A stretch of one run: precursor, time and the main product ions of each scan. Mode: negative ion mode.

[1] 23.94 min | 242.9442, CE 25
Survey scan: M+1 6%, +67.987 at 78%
peaks <- data.frame(peak_mz = c(146.961, 174.956),
  h = c(25, 100))

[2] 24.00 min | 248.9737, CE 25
peaks <- data.frame(peak_mz = c(112.985, 180.913, 180.924, 248.974),
  h = c(88, 29, 8, 100))

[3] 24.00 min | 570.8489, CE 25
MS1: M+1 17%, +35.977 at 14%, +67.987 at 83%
peaks <- data.frame(peak_mz = c(174.956, 288.935, 304.915, 383.380, 434.874, 456.955),
  h = c(32, 4, 100, 4, 40, 4))

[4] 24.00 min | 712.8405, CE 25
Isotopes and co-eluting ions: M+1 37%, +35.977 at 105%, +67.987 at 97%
peaks <- data.frame(peak_mz = c(112.985, 174.956, 294.886, 304.915, 372.904, 440.827, 671.636),
  h = c(14, 14, 7, 100, 19, 8, 7))

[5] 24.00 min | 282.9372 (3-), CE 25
peaks <- data.frame(peak_mz = c(80.159, 146.961, 152.978, 174.956, 214.949, 220.454, 243.169, 750.681, 774.942),
  h = c(9, 100, 22, 12, 29, 10, 11, 15, 10))

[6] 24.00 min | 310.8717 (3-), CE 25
peaks <- data.frame(peak_mz = c(146.961, 174.956, 242.944, 282.879, 310.874),
  h = c(4, 100, 10, 4, 4))

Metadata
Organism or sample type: Homo sapiens
Instrument: ABI Sciex 6600 TripleTOF
Study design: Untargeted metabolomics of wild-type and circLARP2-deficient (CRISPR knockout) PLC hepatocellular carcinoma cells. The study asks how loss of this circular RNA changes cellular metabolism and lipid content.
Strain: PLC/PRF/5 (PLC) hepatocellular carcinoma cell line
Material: Cultured cells
Genotype: circLARP2 knockout
Sample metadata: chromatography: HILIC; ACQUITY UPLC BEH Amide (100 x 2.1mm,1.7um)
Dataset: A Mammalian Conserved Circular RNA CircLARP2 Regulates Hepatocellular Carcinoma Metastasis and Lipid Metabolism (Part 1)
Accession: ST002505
